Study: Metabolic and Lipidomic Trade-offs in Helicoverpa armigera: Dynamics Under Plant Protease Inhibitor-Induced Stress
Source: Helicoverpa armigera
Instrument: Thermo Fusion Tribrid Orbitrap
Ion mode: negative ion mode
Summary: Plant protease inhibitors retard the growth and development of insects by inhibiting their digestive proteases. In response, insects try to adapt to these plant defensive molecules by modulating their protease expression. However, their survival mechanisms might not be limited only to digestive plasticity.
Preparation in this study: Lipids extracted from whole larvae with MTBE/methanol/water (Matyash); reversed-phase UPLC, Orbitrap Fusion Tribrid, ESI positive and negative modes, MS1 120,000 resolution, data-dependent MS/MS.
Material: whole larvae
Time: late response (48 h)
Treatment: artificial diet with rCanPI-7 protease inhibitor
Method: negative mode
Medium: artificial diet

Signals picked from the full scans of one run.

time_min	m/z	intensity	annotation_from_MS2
11.84	1185.738	5.5e5
11.84	700.531	1.7e5	C39H76NO7P [M-H]-
11.84	738.547	1.5e5
11.84	701.562	1.2e5
11.84	804.545	1.1e5
11.87	817.610	1.6e6
11.87	843.585	1.0e6	C43H85N2NaO10P-
11.87	626.538	8.4e5	C37H72NO6-
11.87	638.538	3.3e5	C38H72NO6-
11.87	911.574	1.1e5
11.90	775.600	1.7e7	C42H84N2O8P-
11.90	608.528	2.3e6	C37H70NO5-
11.90	756.557	5.9e5	PE 37:2, C42H80NO8P [M-H]-
11.90	596.528	4.0e5	C36H70NO5-
11.90	765.571	1.6e5
11.90	806.609	1.3e5
11.93	787.599	2.9e5	SM 37:2;O2, C42H83N2O6P [M+HCOO]-
11.96	726.549	1.5e7	C41H78NO7P [M-H]-
11.96	794.534	8.2e5	C42H78NNaO9P-
11.96	830.543	1.4e5
11.99	830.596	2.4e7	PC 36:2, C44H84NO8P [M+HCOO]-
11.99	898.581	1.6e6	C46H86NNaO12P-
11.99	856.609	1.0e6	PC 38:3, C46H86NO8P [M+HCOO]-
11.99	820.568	2.1e5
11.99	727.415	1.6e5
11.99	301.167	1.4e5
12.02	744.555	2.5e6
12.02	773.421	1.8e5
12.05	728.558	4.7e6
12.08	744.557	4.6e6
12.11	628.554	4.7e5	C37H74NO6-
12.11	423.422	1.8e5
12.14	752.562	1.4e6
12.14	652.554	1.4e6	C39H74NO6-
12.14	899.584	8.2e5
12.14	812.545	3.2e5
12.17	610.544	8.2e6	C37H72NO5-
12.17	640.554	3.4e5	C38H74NO6-
12.17	715.578	2.0e5
12.17	622.543	1.8e5	C38H72NO5-
12.20	770.573	1.2e6	PE 38:2, C43H82NO8P [M-H]-
12.20	796.588	1.1e5	C45H84NO8P [M-H]-
12.23	778.618	2.6e5
12.26	740.562	8.4e5
12.26	600.515	2.3e5
12.26	842.636	1.5e5	C47H88NO11-
12.29	966.569	2.3e5
12.29	829.586	1.1e5
12.32	819.625	1.1e6
12.32	818.594	7.9e5
12.32	887.612	1.4e5
12.35	789.614	1.1e6	SM 37:1;O2, C42H85N2O6P [M+HCOO]-
12.35	612.553	9.5e5
12.35	742.577	3.6e5
12.35	832.625	3.1e5
12.35	758.571	2.2e5	PE 37:1, C42H82NO8P [M-H]-
12.38	801.614	1.3e6	C43H85N2O6P [M+HCOO]-
12.38	609.559	3.4e5
12.38	642.569	2.0e5	C38H76NO6-
12.41	796.549	3.9e5
12.41	869.601	1.9e5	C45H87N2NaO10P-
12.41	864.535	1.2e5
12.44	654.569	1.5e6	C39H76NO6-
12.44	624.558	9.8e5	C38H74NO5-
12.44	666.569	8.2e5	C40H76NO6-
12.44	857.608	1.6e5
12.47	636.558	1.2e6	C39H74NO5-
12.50	798.564	1.3e5	C42H82NNaO9P-
12.53	754.577	7.6e6	C43H82NO7P [M-H]-
12.53	822.564	1.2e6
12.53	730.576	1.1e6
12.53	844.608	5.5e5	PC 37:2, C45H86NO8P [M+HCOO]-
12.53	814.598	1.5e5
12.56	890.551	3.3e5
12.56	821.641	3.0e5
12.56	958.538	1.1e5
12.59	656.584	7.7e5	C39H78NO6-
12.62	756.591	3.9e6
12.62	772.587	3.7e5
12.62	825.583	2.5e5
12.62	626.574	2.4e5
12.62	791.630	1.4e5	SM 37:0;O2, C42H87N2O6P [M+HCOO]-
12.70	832.608	6.1e6
12.70	680.584	1.1e6	C41H78NO6-
12.70	824.580	5.0e5
12.70	668.584	4.2e5	C40H78NO6-
12.70	806.592	4.0e5
12.70	758.597	3.7e5
12.70	833.635	2.4e5
12.70	892.566	1.6e5
12.70	902.602	1.5e5
12.70	650.573	1.1e5	C40H76NO5-
12.73	638.574	1.8e6
12.73	798.603	1.2e5	PE 40:2, C45H86NO8P [M-H]-
12.79	900.595	1.1e6
12.82	845.639	7.7e5
12.82	968.582	3.1e5
12.82	913.627	1.3e5
12.82	1036.570	1.2e5
12.85	803.629	2.6e6	C44H88N2O8P-
12.85	871.616	4.5e5	C45H89N2NaO10P-
12.85	816.613	3.1e5	C44H86NO7P [M+HCOO]-
12.85	939.604	1.8e5
12.88	640.589	5.4e5	C39H78NO5-
12.88	670.600	2.4e5	C40H80NO6-
12.88	884.639	1.5e5	PC 40:3, C48H90NO8P [M+HCOO]-
12.88	815.629	1.5e5	SM 39:2;O2, C44H87N2O6P [M+HCOO]-
12.88	749.589	1.3e5
12.91	682.600	6.4e5	C41H80NO6-
12.91	726.626	1.8e5	C43H84NO7-
12.94	664.589	2.6e5	C41H78NO5-
12.94	652.589	2.2e5
12.97	858.623	1.3e6	PC 38:2, C46H88NO8P [M+HCOO]-
13.03	758.608	3.8e5
13.03	926.611	2.2e5	C48H90NNaO12P-
13.03	782.607	2.1e5
13.09	684.615	3.8e5	C41H82NO6-
13.09	654.605	1.4e5	C40H80NO5-
13.12	495.478	1.8e5
13.12	806.648	1.3e5
13.15	847.654	3.1e5
13.18	666.605	3.2e5	C41H80NO5-
13.24	846.623	1.7e5
13.27	817.644	2.0e5	SM 39:1;O2, C44H89N2O6P [M+HCOO]-
13.34	668.620	2.3e5	C41H82NO5-
13.37	829.644	2.5e5	SM 40:2;O2, C45H89N2O6P [M+HCOO]-
13.37	387.114	1.1e5
13.43	293.176	5.2e5	C17H25O4-
13.63	646.856	1.1e5
13.66	588.897	3.3e5
13.66	656.885	1.8e5
13.66	578.869	1.7e5
13.66	724.872	1.2e5
13.73	860.638	3.2e5	PC 38:1, C46H90NO8P [M+HCOO]-
13.73	831.660	1.7e5
13.93	844.643	1.1e5
14.02	886.654	1.6e5	PC 40:2, C48H92NO8P [M+HCOO]-
14.17	452.922	6.0e5
14.17	248.960	3.3e5
14.17	442.894	2.3e5
14.17	374.906	1.9e5
14.20	520.910	4.6e5
14.20	510.881	2.1e5
14.20	306.919	2.0e5
14.25	384.935	5.5e5
14.28	316.948	6.4e5
16.19	376.904	1.1e5
16.31	568.842	1.7e5
16.37	238.932	1.5e5
16.40	306.920	2.9e5
16.43	500.854	1.6e5
16.49	570.839	1.2e5
16.58	432.866	1.2e5
16.58	638.826	1.1e5
16.67	374.907	3.3e5
16.79	704.817	1.6e5
16.88	772.805	1.2e5
17.03	510.883	5.3e5
17.06	442.895	4.7e5
17.09	636.829	1.7e5
17.18	512.880	1.6e5
17.27	578.871	5.6e5
17.39	580.867	1.7e5
17.54	646.858	4.5e5
17.57	714.846	3.7e5
